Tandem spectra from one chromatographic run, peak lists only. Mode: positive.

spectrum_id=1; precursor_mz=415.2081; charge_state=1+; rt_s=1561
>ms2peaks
(119.0415 100)  (295.0783 27)  (397.2835 9)  (277.1449 8)  (126.9756 7)
(132.9807 6)  (279.0728 4)  (247.0940 3)  (359.1705 3)  (91.0460 3)
(259.1205 2)  (151.0634 2)  (117.0977 2)  (145.0104 1)

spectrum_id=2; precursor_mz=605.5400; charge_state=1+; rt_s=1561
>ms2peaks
(265.1739 100)  (266.1773 96)  (322.2153 29)  (267.1749 26)  (321.2117 24)
(247.1631 23)  (530.4822 22)  (248.1553 19)  (531.4893 17)  (323.2141 10)
(135.0099 9)  (149.0290 7)  (151.0435 6)  (548.5217 6)

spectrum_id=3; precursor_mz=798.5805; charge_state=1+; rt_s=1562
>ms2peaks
(613.5234 100)  (780.5686 58)  (599.5274 35)  (459.2482 34)  (460.2479 32)
(184.0031 14)  (657.5959 9)  (781.6537 7)  (762.5547 5)  (407.2391 4)
(339.2370 3)  (614.4851 3)  (409.2495 3)  (392.3481 2)

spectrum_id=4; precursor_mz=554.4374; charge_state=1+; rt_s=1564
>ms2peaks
(554.4305 100)  (536.4249 32)  (344.2474 30)  (270.2264 22)  (345.2525 20)
(288.2388 18)  (537.4088 3)  (372.2183 2)  (428.2813 2)  (326.2160 2)
(295.0964 1)  (311.1262 1)  (314.1954 1)  (498.2959 1)

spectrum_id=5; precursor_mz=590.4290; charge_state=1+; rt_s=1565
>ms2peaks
(573.4185 100)  (476.2773 60)  (572.4155 21)  (420.2356 19)  (475.2836 16)
(303.1515 14)  (314.2663 14)  (313.2584 9)  (419.2640 8)  (534.2815 7)
(265.2308 7)  (251.2122 7)  (530.4840 6)  (544.4102 6)

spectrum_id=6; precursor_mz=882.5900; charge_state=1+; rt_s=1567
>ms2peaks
(864.5684 100)  (622.5885 33)  (623.5954 25)  (846.5350 16)  (283.0088 13)
(865.5812 13)  (183.9912 12)  (286.9755 11)  (854.5941 11)  (621.5452 10)
(847.5300 10)  (601.5662 6)  (571.3055 6)  (600.4902 5)

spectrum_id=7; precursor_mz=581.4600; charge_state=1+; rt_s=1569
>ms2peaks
(581.4568 100)  (270.2773 62)  (271.2807 36)  (563.4462 7)  (337.1988 4)
(237.1104 3)  (562.4423 3)  (338.2024 2)  (281.1364 2)  (141.0537 1)
(282.1399 1)  (238.1138 1)  (371.0437 1)  (209.1156 1)

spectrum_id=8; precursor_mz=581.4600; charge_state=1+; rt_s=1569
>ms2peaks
(270.2340 100)  (271.2291 48)  (563.4636 26)  (562.4494 15)  (525.2903 8)
(371.0121 8)  (337.1615 6)  (338.1675 4)  (281.0909 2)  (237.0457 1)
(524.4319 1)

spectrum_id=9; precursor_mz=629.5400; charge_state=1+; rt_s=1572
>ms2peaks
(342.2867 100)  (341.3109 72)  (343.2721 35)  (270.1982 6)  (629.5462 6)
(269.1956 6)  (203.1404 4)  (344.2144 3)  (204.1302 3)  (396.3025 2)
(271.1988 2)  (347.2649 2)  (340.3475 2)  (288.2199 2)

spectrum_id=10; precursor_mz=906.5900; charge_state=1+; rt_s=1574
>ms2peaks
(888.6633 100)  (889.6509 31)  (870.6078 19)  (877.5693 17)  (646.5831 14)
(648.5256 13)  (628.5653 11)  (626.5635 9)  (710.4947 9)  (622.4884 8)
(721.7210 8)  (874.7180 7)  (624.5159 7)  (627.5129 6)

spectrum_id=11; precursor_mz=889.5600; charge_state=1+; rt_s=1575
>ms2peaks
(629.5377 100)  (628.5537 29)  (627.5322 19)  (871.5760 12)  (343.2378 4)
(342.3255 4)  (341.3296 2)  (872.5684 2)  (889.5481 2)  (269.2161 2)
(860.5500 2)  (630.4809 2)  (344.2214 2)  (853.6171 2)

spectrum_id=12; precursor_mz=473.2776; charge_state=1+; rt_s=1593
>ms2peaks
(417.2152 100)  (361.1535 98)  (305.0912 33)  (427.3145 24)  (211.0502 12)
(327.2268 10)  (373.2678 10)  (435.2776 8)  (185.1525 4)  (298.3078 4)
(473.2822 3)  (397.3036 3)  (443.3458 2)  (399.2048 1)

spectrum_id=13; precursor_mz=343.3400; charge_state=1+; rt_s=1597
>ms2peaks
(343.3372 100)  (315.3428 77)  (314.3393 50)  (325.3268 34)  (324.3236 20)
(297.3316 2)  (296.3288 1)  (90.0543 1)

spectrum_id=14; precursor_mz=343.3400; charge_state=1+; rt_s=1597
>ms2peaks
(315.3147 100)  (314.3227 92)  (325.3132 65)  (324.2998 52)  (316.1016 2)
(287.1942 1)

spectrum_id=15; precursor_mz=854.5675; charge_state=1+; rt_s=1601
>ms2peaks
(544.3362 100)  (836.5850 41)  (655.6525 32)  (184.0003 27)  (259.1433 14)
(837.5758 12)  (526.4062 9)  (818.6317 6)  (819.5245 5)  (669.5572 5)
(794.5583 5)  (835.6440 4)  (545.4150 4)  (627.4836 4)

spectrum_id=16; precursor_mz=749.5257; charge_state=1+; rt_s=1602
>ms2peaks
(731.5208 100)  (184.0022 71)  (564.5287 45)  (719.3834 37)  (651.6370 14)
(732.5662 14)  (184.9751 12)  (577.6249 10)  (713.5119 9)  (563.6341 8)
(364.3019 7)  (693.4415 5)  (661.5590 5)  (550.6083 5)

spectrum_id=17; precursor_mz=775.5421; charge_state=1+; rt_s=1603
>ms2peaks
(757.5332 100)  (590.5095 52)  (183.9757 41)  (339.2161 35)  (758.5931 18)
(632.4808 11)  (739.4838 8)  (603.5423 6)  (185.0077 6)  (589.5480 5)
(576.4659 5)  (634.6169 4)  (496.4817 4)  (677.5435 4)

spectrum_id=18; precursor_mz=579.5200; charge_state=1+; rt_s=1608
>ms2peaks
(579.5272 100)  (270.2263 26)  (266.1967 14)  (562.4586 13)  (265.1898 9)
(239.1610 8)  (240.1750 8)  (267.2029 7)  (561.4531 7)  (487.2736 6)
(523.2368 6)  (322.2227 5)  (505.5382 5)  (323.2261 4)

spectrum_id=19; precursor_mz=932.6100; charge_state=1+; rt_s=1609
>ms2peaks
(914.6105 100)  (286.9827 91)  (627.6121 40)  (287.8839 30)  (903.7961 28)
(896.6613 27)  (673.0703 19)  (691.4105 17)  (915.6942 16)  (729.5580 15)
(791.6512 14)  (926.8536 14)  (872.5375 12)  (673.7040 12)

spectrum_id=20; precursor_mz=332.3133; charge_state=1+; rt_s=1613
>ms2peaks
(122.0323 100)  (314.2969 74)  (284.2721 66)  (315.3295 27)  (93.0331 20)
(285.3021 9)  (262.2320 7)  (277.0852 6)  (261.2565 5)  (270.3071 5)
(322.9324 3)  (118.0752 3)  (191.1471 3)  (123.0399 3)

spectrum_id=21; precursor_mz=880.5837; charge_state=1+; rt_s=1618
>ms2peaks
(570.3521 100)  (862.5015 68)  (793.4858 45)  (184.0873 38)  (621.5121 31)
(863.6896 16)  (605.5801 14)  (607.5619 14)  (836.6252 13)  (865.1161 12)
(844.8311 12)  (821.4686 10)  (625.4778 9)  (552.4119 9)

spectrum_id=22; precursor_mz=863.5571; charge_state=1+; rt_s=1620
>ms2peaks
(678.5637 100)  (845.5872 85)  (511.3765 47)  (510.3671 37)  (603.5129 22)
(652.5229 16)  (649.4614 13)  (677.6223 11)  (827.6016 10)  (184.0630 7)
(819.6545 7)  (846.4858 6)  (834.6629 6)  (539.2789 5)

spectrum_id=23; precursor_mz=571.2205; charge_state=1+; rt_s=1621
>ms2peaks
(554.1854 100)  (553.5588 29)  (197.0999 16)  (515.2906 16)  (562.9346 12)
(339.9662 11)  (552.5933 9)  (514.3174 4)  (311.2212 3)  (459.3084 2)
(535.4451 2)  (484.3992 2)  (270.2888 1)  (283.1995 1)

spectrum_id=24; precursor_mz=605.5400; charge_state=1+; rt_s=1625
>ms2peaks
(265.2029 100)  (342.2729 43)  (267.2044 41)  (266.2182 35)  (321.2224 26)
(341.3126 25)  (343.2900 25)  (247.2098 23)  (531.5329 23)  (587.3875 21)
(549.4420 12)  (320.2303 10)  (530.5823 10)  (135.0471 9)

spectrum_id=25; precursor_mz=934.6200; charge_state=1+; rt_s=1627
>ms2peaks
(674.5208 100)  (916.6020 37)  (287.0367 21)  (673.7020 16)  (283.1238 9)
(878.5925 9)  (898.6686 9)  (692.7187 8)  (676.5433 8)  (649.6326 8)
(652.4745 8)  (890.8595 6)  (675.4338 6)  (767.6932 5)

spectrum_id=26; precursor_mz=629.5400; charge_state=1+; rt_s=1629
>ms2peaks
(345.2348 100)  (342.2726 92)  (341.2661 85)  (343.2654 31)  (289.2061 27)
(267.1905 19)  (271.1711 17)  (555.5187 14)  (163.0791 11)  (203.1169 11)
(327.2217 11)  (175.0975 10)  (201.0922 9)  (189.1092 9)

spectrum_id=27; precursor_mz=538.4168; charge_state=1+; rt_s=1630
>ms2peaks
(104.1064 100)  (184.0722 37)  (270.2773 22)  (520.4335 10)  (124.9991 9)
(295.1886 5)  (356.2406 5)  (288.2877 3)  (338.2303 2)  (105.1095 2)
(521.4366 2)  (271.2807 2)  (411.2953 2)  (412.3029 2)

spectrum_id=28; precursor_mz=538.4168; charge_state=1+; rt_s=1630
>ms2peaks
(520.4404 100)  (270.2501 59)  (521.3226 18)  (288.2567 13)  (295.1550 12)
(356.2200 7)  (519.5541 6)  (184.0233 5)  (283.2023 4)  (479.3251 3)
(282.2862 3)  (505.1516 3)  (240.0626 2)  (412.3076 2)

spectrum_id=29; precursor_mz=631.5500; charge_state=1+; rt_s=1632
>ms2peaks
(631.5536 100)  (346.2376 72)  (345.2445 49)  (347.2441 19)  (290.1939 17)
(289.2007 16)  (556.5419 15)  (267.2274 14)  (341.2711 13)  (342.2726 13)
(272.1961 12)  (268.2106 12)  (163.0653 11)  (271.2044 10)

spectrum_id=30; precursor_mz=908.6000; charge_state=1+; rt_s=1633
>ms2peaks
(648.5090 100)  (650.5201 66)  (890.6840 57)  (879.6257 24)  (282.9669 24)
(649.5693 19)  (628.6139 16)  (647.6715 15)  (286.9649 10)  (862.7216 10)
(521.2031 10)  (872.6388 9)  (891.8349 9)  (341.3448 8)

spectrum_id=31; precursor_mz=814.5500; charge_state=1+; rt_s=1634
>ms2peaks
(629.5634 100)  (628.6107 15)  (796.5948 11)  (627.6063 10)  (630.3499 4)
(184.0346 3)  (603.5797 3)  (778.5646 2)  (673.5185 2)

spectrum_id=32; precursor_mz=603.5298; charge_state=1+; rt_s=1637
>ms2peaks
(603.5372 100)  (341.2697 77)  (265.2094 46)  (319.2190 14)  (529.4844 11)
(263.1776 11)  (321.2393 11)  (247.1757 8)  (313.2326 7)  (245.1588 6)
(267.1906 6)  (547.4252 5)  (339.2420 5)  (135.0238 4)

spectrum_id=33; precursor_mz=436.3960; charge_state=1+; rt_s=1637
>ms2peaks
(398.3071 100)  (366.2019 48)  (184.0719 40)  (124.9993 31)  (328.2289 16)
(119.0846 14)  (380.2747 13)  (337.2130 12)  (146.0714 11)  (222.8399 11)

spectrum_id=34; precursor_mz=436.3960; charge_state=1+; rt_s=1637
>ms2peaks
(419.3335 100)  (418.3039 19)  (398.2986 19)  (380.2704 15)  (366.2034 9)
(166.0614 6)  (381.1362 5)  (270.1952 4)  (343.0191 4)  (401.2487 4)
(379.2126 3)  (365.1591 3)  (184.1083 3)  (427.0254 2)

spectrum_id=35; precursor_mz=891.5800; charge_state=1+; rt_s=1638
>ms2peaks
(631.5550 100)  (873.5715 56)  (630.5672 42)  (629.6583 17)  (862.6617 9)
(706.5997 8)  (874.6130 7)  (606.3672 7)  (505.1774 6)  (855.6617 5)
(831.6030 4)  (507.3757 4)  (607.3210 4)  (847.6729 4)

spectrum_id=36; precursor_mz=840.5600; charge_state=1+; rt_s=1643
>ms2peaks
(655.5777 100)  (654.6036 15)  (653.5930 10)  (822.6050 9)  (656.3500 4)
(184.0291 2)  (804.6064 2)  (259.1260 2)  (629.5686 1)  (660.5124 1)
(742.6716 1)

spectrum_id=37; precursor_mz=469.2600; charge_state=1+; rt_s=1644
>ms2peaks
(433.2776 100)  (399.1695 48)  (469.2603 35)  (413.2659 6)  (451.3556 5)
(452.4061 2)  (434.2876 2)  (400.1906 1)  (363.2553 1)  (423.2721 1)

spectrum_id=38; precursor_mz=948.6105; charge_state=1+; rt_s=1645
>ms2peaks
(930.6073 100)  (629.6740 59)  (931.6626 56)  (819.5103 22)  (913.6736 20)
(577.4908 12)  (707.1765 10)  (912.6117 9)  (688.6481 9)  (889.6758 9)
(595.0717 8)  (268.2437 7)  (763.5889 7)  (875.5031 7)

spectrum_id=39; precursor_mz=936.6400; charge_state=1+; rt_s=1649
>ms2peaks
(751.4381 100)  (750.5152 59)  (676.5532 49)  (807.5031 31)  (733.5126 28)
(695.3768 25)  (901.6943 22)  (694.3916 19)  (789.4940 15)  (732.5588 14)
(749.6254 12)  (806.6537 11)  (845.5814 9)  (863.5790 9)

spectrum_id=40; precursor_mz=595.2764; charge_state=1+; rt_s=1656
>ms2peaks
(578.2620 100)  (239.1836 35)  (321.9738 26)  (577.6072 13)  (184.0345 12)
(539.3029 3)  (576.6650 3)  (357.0629 1)  (579.1326 1)  (221.1769 1)

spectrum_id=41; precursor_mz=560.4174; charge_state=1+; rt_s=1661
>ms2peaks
(542.4115 100)  (543.4365 75)  (504.3381 62)  (501.3867 18)  (500.3985 16)
(551.3254 12)  (251.1268 11)  (522.4096 11)  (525.4079 11)  (518.4378 9)
(524.3890 9)  (514.4756 8)  (417.2454 8)  (473.3592 6)

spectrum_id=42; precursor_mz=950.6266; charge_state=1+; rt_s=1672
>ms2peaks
(765.3670 100)  (709.2822 92)  (653.3045 30)  (747.4285 21)  (821.4881 15)
(803.5356 8)  (691.4414 8)  (597.2470 7)  (859.6220 5)  (543.2755 3)
(766.0996 3)  (690.5446 2)  (527.3849 2)  (599.4373 2)

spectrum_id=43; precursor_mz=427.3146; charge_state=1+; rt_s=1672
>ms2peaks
(327.2212 100)  (409.3209 25)  (371.2230 16)  (397.3058 13)  (328.1926 8)
(410.2818 5)  (345.2228 5)  (398.3582 2)  (391.3870 2)  (381.4538 1)
(399.3866 1)  (385.3287 1)  (372.2534 1)  (313.3344 1)

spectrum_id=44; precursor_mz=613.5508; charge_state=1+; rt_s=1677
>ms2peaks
(269.1735 100)  (327.2509 60)  (203.1189 34)  (595.4637 30)  (309.2361 27)
(287.1722 24)  (557.3745 23)  (271.2197 17)  (381.2950 14)  (596.6335 13)
(253.2532 11)  (201.1125 10)  (157.0276 10)  (171.0683 9)

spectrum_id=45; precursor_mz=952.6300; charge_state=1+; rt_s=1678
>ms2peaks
(767.3923 100)  (711.3604 74)  (766.4152 59)  (710.3878 56)  (749.4497 26)
(654.3184 22)  (692.5346 19)  (655.3092 19)  (823.3692 17)  (709.4438 17)
(765.3950 14)  (934.7615 14)  (693.3860 9)  (748.3732 7)

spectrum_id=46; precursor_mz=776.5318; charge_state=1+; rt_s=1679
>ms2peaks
(591.5711 100)  (758.5884 55)  (577.5399 18)  (184.0249 6)  (759.5082 1)

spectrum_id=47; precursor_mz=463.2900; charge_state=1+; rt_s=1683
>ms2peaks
(363.1798 100)  (427.3161 68)  (445.2582 20)  (433.2743 11)  (407.2492 8)
(184.0251 5)  (196.9742 3)  (351.1952 2)  (381.1854 2)  (446.1741 2)
(295.1654 1)  (428.4392 1)  (364.1405 1)

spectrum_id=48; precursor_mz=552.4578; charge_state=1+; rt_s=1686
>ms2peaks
(552.4526 100)  (298.3015 48)  (534.4662 38)  (535.4563 9)  (342.2128 5)
(316.2895 2)  (281.1579 2)  (270.2492 2)  (496.2874 2)  (195.1134 1)
(324.1758 1)  (516.4232 1)

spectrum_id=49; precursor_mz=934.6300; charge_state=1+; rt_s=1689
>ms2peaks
(749.3625 100)  (731.4178 25)  (693.2964 23)  (805.4210 22)  (899.7016 13)
(787.4877 11)  (674.5478 8)  (843.5141 7)  (527.3173 6)  (861.4778 5)
(637.2479 4)  (675.3639 4)  (639.4261 3)  (916.5777 3)

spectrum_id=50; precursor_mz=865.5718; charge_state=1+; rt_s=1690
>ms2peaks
(184.0720 100)  (289.0835 15)  (185.0762 10)  (789.8809 6)  (556.5516 5)
(446.8822 5)  (210.1795 5)  (256.3237 5)  (245.8286 5)  (592.1871 5)
(865.5650 5)  (591.0303 5)  (571.2143 4)  (234.0981 4)

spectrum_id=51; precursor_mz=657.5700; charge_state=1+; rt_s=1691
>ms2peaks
(657.5624 100)  (372.2660 75)  (342.2779 50)  (371.2775 47)  (341.2696 45)
(203.0962 26)  (373.2602 24)  (204.1150 20)  (639.5961 19)  (298.2049 16)
(297.1942 16)  (343.2340 15)  (268.2053 15)  (215.1159 14)

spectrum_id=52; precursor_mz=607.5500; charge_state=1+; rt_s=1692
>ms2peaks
(266.1865 100)  (265.2074 92)  (267.2096 63)  (589.4307 43)  (268.2048 42)
(322.2490 30)  (532.5392 25)  (321.2384 23)  (248.1875 22)  (551.4678 22)
(533.5110 19)  (247.2051 18)  (184.0396 12)  (323.2407 12)

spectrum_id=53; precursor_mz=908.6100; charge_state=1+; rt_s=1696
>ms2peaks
(648.5220 100)  (890.5308 58)  (283.0682 26)  (879.5732 25)  (650.6225 21)
(647.6423 13)  (849.6199 12)  (628.5113 11)  (649.6320 10)  (891.7310 8)
(780.6279 8)  (872.4178 7)  (625.5464 6)  (777.5707 6)

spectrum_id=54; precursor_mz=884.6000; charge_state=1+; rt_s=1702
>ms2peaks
(866.5742 100)  (508.4736 22)  (282.9900 21)  (624.5932 20)  (867.5345 16)
(184.0346 15)  (848.7014 14)  (625.5775 10)  (628.6171 10)  (769.4550 9)
(855.7279 7)  (825.6819 7)  (629.5874 6)  (627.5595 6)

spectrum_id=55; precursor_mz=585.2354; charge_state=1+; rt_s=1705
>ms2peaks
(568.1083 100)  (211.1411 23)  (339.9416 16)  (566.5471 4)  (529.3162 3)
(568.8730 3)  (297.1015 2)  (298.2356 2)  (270.2141 1)

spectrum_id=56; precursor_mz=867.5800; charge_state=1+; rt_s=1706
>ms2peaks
(849.5551 100)  (769.6406 21)  (656.6524 20)  (682.6554 17)  (184.0698 14)
(850.4552 13)  (729.5586 11)  (831.6585 9)  (835.6111 7)  (607.5443 7)
(585.5126 6)  (807.6584 5)  (385.3169 5)  (606.6824 5)

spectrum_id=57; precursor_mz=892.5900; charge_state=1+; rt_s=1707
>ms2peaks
(763.3644 100)  (707.3151 79)  (745.4429 51)  (819.4941 42)  (557.2438 29)
(501.2016 28)  (689.4175 26)  (651.2930 23)  (801.5163 21)  (874.6128 18)
(857.4769 17)  (818.8112 9)  (539.2280 9)  (633.0651 8)

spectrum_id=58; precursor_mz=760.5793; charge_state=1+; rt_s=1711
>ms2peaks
(184.0007 100)  (522.3511 17)  (742.5801 10)  (575.5137 6)  (606.5676 3)
(184.8256 3)  (496.3356 3)  (504.3391 2)  (619.5169 2)  (494.3713 2)
(743.5173 2)  (603.5391 2)

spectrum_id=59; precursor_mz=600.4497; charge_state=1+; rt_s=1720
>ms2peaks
(313.2486 100)  (314.2368 82)  (544.3576 51)  (582.3159 25)  (583.3796 19)
(270.2115 8)  (269.1423 8)  (543.3864 6)  (591.3828 4)  (203.1129 4)
(263.1695 3)  (298.1542 3)  (565.4280 2)  (488.2720 2)

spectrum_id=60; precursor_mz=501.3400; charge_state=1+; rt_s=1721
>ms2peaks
(445.2292 100)  (444.2863 89)  (443.3033 11)  (445.8630 5)  (191.0783 3)

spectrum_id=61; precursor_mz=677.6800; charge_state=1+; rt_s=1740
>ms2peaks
(339.3180 100)  (340.3011 55)  (338.2904 52)  (183.9981 16)  (621.3787 7)
(660.5377 5)  (322.2956 5)  (321.2275 4)  (659.4818 4)  (617.4081 3)
(184.9883 3)  (603.4270 3)  (304.2362 2)  (323.2668 2)

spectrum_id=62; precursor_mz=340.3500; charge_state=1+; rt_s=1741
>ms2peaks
(322.2978 100)  (304.2913 53)  (323.2868 20)  (305.2664 11)  (255.2273 4)
(269.2580 3)  (241.2252 3)  (283.2596 3)  (227.1836 3)  (321.3355 3)
(199.1451 2)  (213.1677 2)  (185.1403 2)  (97.1210 2)

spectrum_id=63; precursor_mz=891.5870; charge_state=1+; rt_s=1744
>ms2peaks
(706.6858 100)  (631.6221 98)  (873.6073 73)  (706.0396 24)  (607.3871 21)
(845.5984 16)  (630.6168 14)  (609.5828 13)  (874.5508 12)  (831.6151 12)
(855.5412 12)  (629.4935 12)  (583.5006 10)  (856.5067 10)

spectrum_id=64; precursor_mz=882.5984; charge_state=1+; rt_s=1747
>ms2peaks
(864.5257 100)  (622.5457 71)  (795.5983 23)  (623.5713 23)  (544.3310 19)
(572.4237 18)  (846.6695 18)  (283.0036 14)  (621.5599 13)  (865.6132 11)
(873.7671 11)  (836.7239 11)  (697.6093 9)  (607.5784 7)

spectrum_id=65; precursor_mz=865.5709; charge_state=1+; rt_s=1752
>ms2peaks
(680.5661 100)  (847.6256 45)  (605.6732 16)  (654.6848 12)  (848.7556 9)
(679.6849 8)  (528.1727 6)  (509.2055 6)  (491.5778 5)  (505.2136 5)
(819.4821 4)  (829.7365 4)  (184.0611 4)  (463.2344 4)

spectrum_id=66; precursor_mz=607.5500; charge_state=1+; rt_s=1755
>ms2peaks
(607.5519 100)  (551.3271 23)  (266.2096 19)  (265.1827 18)  (589.4560 15)
(267.1973 12)  (298.2500 8)  (268.2828 7)  (322.2295 5)  (533.5214 5)
(532.5332 5)  (321.2456 4)  (247.1659 4)  (248.1745 4)

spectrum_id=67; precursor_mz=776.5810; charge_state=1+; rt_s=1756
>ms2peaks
(758.5970 100)  (591.5695 82)  (184.0347 41)  (577.5394 10)  (759.6765 2)
(742.6389 2)

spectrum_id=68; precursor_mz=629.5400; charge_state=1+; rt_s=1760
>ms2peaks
(341.2605 100)  (342.2519 27)  (345.2350 19)  (343.2533 13)  (271.1700 7)
(289.1844 6)  (267.2062 4)  (611.4550 3)  (555.4912 3)  (327.3101 3)
(203.1013 3)  (163.0574 2)  (175.0621 2)  (573.4976 2)

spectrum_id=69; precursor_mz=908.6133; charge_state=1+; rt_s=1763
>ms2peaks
(648.5864 100)  (890.6598 37)  (282.9758 18)  (647.5648 13)  (626.5331 10)
(255.2701 8)  (891.7047 8)  (872.8481 7)  (650.5145 7)  (649.6068 6)
(227.2746 6)  (628.6351 6)  (286.9083 6)  (627.6566 6)

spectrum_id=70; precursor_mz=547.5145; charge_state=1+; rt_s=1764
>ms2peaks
(210.1778 100)  (530.5314 82)  (227.1860 33)  (529.5536 4)  (547.5121 4)
(512.4923 3)  (209.1954 2)  (513.4839 2)  (505.3177 2)

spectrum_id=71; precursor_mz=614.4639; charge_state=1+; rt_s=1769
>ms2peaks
(597.3385 100)  (596.3099 85)  (481.2725 47)  (327.2687 39)  (579.3961 30)
(328.2993 28)  (558.3514 26)  (275.1561 19)  (270.2164 12)  (605.7135 11)
(559.2927 11)  (598.2927 10)  (491.0292 9)  (203.1769 7)

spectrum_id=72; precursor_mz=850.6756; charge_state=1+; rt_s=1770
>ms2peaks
(513.3301 100)  (651.5225 55)  (832.5750 38)  (665.5713 13)  (184.0797 7)
(577.5019 6)  (457.3419 5)  (833.6511 5)  (551.5703 5)  (749.5686 4)
(816.7039 3)  (637.5541 3)  (752.6821 2)  (763.5308 2)

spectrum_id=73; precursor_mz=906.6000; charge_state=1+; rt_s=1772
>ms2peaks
(888.6238 100)  (646.6338 66)  (821.8153 16)  (648.7426 16)  (889.6304 15)
(901.1885 14)  (871.6537 14)  (819.5515 12)  (764.8386 11)  (862.6810 11)
(184.0902 11)  (603.9408 11)  (624.7044 10)  (816.0225 9)

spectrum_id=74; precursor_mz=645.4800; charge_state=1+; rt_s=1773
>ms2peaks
(627.5408 100)  (132.0514 69)  (184.0080 62)  (628.5530 30)  (589.4100 23)
(133.0649 20)  (341.2749 19)  (475.3080 19)  (637.2267 18)  (610.6359 16)
(609.4494 14)  (626.7358 14)  (360.3210 13)  (342.2852 12)

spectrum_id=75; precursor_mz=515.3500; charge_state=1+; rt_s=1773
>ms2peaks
(458.3043 100)  (459.2269 83)  (457.3727 14)  (459.8639 5)

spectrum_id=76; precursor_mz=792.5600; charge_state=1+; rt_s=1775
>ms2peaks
(607.5496 100)  (606.5837 19)  (605.5754 14)  (774.5533 11)  (608.1611 5)
(758.5627 3)  (184.0125 3)

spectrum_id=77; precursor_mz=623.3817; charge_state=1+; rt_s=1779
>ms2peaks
(511.2568 100)  (455.1942 44)  (567.3157 29)  (184.0708 18)  (178.8482 6)
(336.0478 6)  (389.4462 5)  (547.1499 5)

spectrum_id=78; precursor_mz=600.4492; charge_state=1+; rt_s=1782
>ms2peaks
(313.2381 100)  (314.2285 96)  (582.3513 23)  (583.4531 21)  (513.4154 12)
(270.1924 10)  (544.4486 10)  (269.1709 6)  (203.2024 5)  (453.3698 5)
(344.2207 5)  (572.4667 4)  (204.1389 3)  (343.3024 3)

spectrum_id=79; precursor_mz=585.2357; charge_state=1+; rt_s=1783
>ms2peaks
(568.0466 100)  (529.3291 52)  (211.1316 20)  (339.9862 13)  (566.5010 7)
(374.3092 6)  (270.2271 5)  (269.2723 4)  (473.3052 4)  (298.3111 4)
(297.1336 4)  (373.3777 4)  (271.2772 2)  (549.4138 2)

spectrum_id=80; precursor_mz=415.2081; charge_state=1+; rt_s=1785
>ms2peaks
(270.2426 100)  (119.0356 92)  (171.0816 53)  (271.2603 26)  (295.0618 24)
(397.2824 10)  (172.0763 7)  (277.0457 7)  (126.9682 6)  (133.0021 5)
(279.1538 4)  (247.1305 4)  (91.0640 3)  (359.1986 3)

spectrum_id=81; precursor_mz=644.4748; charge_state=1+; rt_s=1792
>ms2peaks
(132.0606 100)  (626.4894 96)  (627.4634 78)  (359.2947 54)  (341.3440 49)
(355.3043 38)  (285.2805 32)  (609.4360 25)  (585.4937 22)  (356.3129 21)
(360.3196 18)  (625.6528 17)  (342.2453 15)  (588.4813 15)

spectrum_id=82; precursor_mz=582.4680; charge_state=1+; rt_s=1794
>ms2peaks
(582.4604 100)  (372.2784 36)  (373.2804 24)  (298.2740 23)  (564.4631 21)
(316.2822 20)  (565.4206 5)  (299.2693 3)  (526.2849 2)  (354.2632 2)
(342.2987 1)  (317.2712 1)  (311.1337 1)  (527.3251 1)

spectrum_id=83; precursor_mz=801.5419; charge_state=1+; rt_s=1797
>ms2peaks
(219.1080 100)  (784.5020 35)  (783.6206 26)  (184.0138 23)  (728.3500 10)
(621.4493 8)  (581.3867 8)  (782.5718 7)  (203.0685 6)  (620.3842 6)
(616.5046 5)  (580.4178 4)  (560.1116 4)  (765.5723 3)

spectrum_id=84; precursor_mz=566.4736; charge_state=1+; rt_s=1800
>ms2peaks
(566.4744 100)  (548.4789 51)  (298.2581 11)  (549.4551 7)  (295.1415 3)
(356.1838 2)  (316.3691 2)  (511.3288 1)  (510.4094 1)  (338.3024 1)
(440.3293 1)  (312.3170 1)

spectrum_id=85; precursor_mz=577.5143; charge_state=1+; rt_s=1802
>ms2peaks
(577.5224 100)  (265.2217 32)  (239.1814 16)  (321.2567 9)  (247.1964 7)
(503.4978 6)  (559.4687 4)  (237.1814 3)  (521.4050 3)  (135.0558 3)
(151.0486 2)  (341.3365 2)  (165.0737 2)  (221.1707 2)

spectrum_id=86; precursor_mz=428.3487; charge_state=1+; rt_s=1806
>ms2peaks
(340.9734 100)  (355.0901 96)  (318.8395 68)  (410.2992 62)  (411.2494 53)
(288.2674 51)  (299.1056 49)  (311.2528 40)  (372.2587 23)  (373.1395 18)
(353.9753 15)  (309.3622 13)  (298.3002 12)  (270.2010 12)

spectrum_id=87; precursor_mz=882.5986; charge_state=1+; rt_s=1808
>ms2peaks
(622.5206 100)  (864.5465 92)  (882.5905 34)  (623.6116 23)  (795.5863 20)
(282.9909 20)  (183.9938 15)  (621.5839 14)  (627.7391 14)  (846.8373 13)
(697.5622 12)  (865.6927 11)  (683.6582 9)  (286.9289 8)

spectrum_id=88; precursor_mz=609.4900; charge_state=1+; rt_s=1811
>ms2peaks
(298.2785 100)  (299.2692 53)  (591.4846 30)  (553.2928 18)  (590.4973 14)
(355.0226 7)  (337.1592 5)  (371.0249 5)  (592.4269 4)  (300.2929 3)
(279.2328 2)  (338.1983 2)  (281.0364 2)  (497.3523 2)

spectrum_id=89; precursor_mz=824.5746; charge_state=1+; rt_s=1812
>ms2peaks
(806.5604 100)  (639.5483 85)  (184.0096 27)  (625.5318 21)  (611.5298 13)
(551.4975 12)  (544.3331 8)  (482.3278 7)  (807.5713 7)  (788.5182 6)
(790.6090 5)  (464.4068 5)  (566.3774 5)  (606.4941 4)

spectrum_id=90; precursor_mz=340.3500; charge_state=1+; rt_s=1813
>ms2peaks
(322.3247 100)  (323.3007 65)  (304.2909 52)  (305.3051 32)  (340.3464 10)
(265.2506 9)  (284.2257 7)  (266.2612 6)  (248.2319 5)  (255.2317 5)
(247.2310 5)  (241.2162 4)  (283.2625 4)  (269.2660 4)

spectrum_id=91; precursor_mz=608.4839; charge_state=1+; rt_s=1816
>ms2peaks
(298.2561 100)  (590.4793 30)  (299.2850 9)  (552.3591 7)  (591.4459 7)
(337.1647 6)  (266.1931 5)  (265.1930 4)  (575.4793 4)  (267.1744 3)
(183.9927 3)  (268.1996 2)  (553.3813 2)  (322.3080 2)

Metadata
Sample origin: Homo sapiens
Acquired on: LTQ Orbitrap Velos
Preparation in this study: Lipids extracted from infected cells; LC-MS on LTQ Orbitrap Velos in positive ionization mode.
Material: cells
Dose: MOI 5
Method: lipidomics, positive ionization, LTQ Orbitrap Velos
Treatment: mock infection
Strain: 2B4
Time: 72 h post-infection
Dataset: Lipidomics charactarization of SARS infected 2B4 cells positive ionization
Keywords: proteomics
